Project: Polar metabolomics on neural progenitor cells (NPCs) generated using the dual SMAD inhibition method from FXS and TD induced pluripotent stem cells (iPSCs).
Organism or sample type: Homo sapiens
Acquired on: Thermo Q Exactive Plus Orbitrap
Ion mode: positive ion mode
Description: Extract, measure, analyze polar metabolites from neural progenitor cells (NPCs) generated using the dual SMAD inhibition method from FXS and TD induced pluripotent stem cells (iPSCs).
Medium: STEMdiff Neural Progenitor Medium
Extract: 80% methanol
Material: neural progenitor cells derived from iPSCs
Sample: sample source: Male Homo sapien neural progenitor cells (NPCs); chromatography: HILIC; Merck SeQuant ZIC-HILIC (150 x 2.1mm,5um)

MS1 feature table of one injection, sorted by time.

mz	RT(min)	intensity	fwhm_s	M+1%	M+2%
135.081	9.92	4.7e4	41	-	-
725.926	9.94	3.1e5	16	-	-
567.062	9.94	1.4e5	10	-	-
546.999	9.94	8.1e4	10	-	-
551.952	9.94	8.0e4	19	-	-
257.153	9.94	7.2e4	26	-	-
172.146	9.94	4.8e4	24	-	-
144.077	9.94	4.6e4	10	-	-
273.189	9.94	4.5e4	7	-	-
122.060	9.94	4.3e4	11	-	-
111.075	9.94	3.7e4	16	-	-
123.092	9.94	3.5e4	13	-	-
589.044	9.96	4.2e5	14	18	-
262.051	9.96	2.7e5	17	-	-
267.107	9.96	2.1e5	27	-	-
97.029	9.96	1.9e5	11	-	-
267.174	9.96	1.7e5	31	-	-
388.181	9.96	1.5e5	19	-	-
612.120	9.96	1.1e5	13	-	-
359.085	9.96	1.1e5	9	-	-
912.004	9.96	8.7e4	10	-	-
348.140	9.96	6.8e4	16	-	-
649.931	9.96	6.1e4	11	-	-
223.173	9.96	5.2e4	49	-	-
215.094	9.96	4.9e4	16	-	-
232.169	9.96	4.2e4	11	-	-
337.172	9.99	3.0e5	11	17	-
176.038	9.99	2.4e5	13	-	-
426.991	9.99	1.3e5	16	-	-
274.014	9.99	9.7e4	14	-	-
212.085	9.99	7.3e4	49	-	-
398.069	9.99	6.6e4	10	-	-
589.952	9.99	5.7e4	19	-	-
153.066	9.99	5.1e4	49	-	-
191.066	10.01	4.2e5	11	-	-
529.987	10.01	3.1e5	23	-	-
706.369	10.01	2.2e5	10	-	-
311.090	10.01	1.1e5	10	-	-
823.594	10.01	1.0e5	21	-	-
611.026	10.01	7.6e4	13	-	-
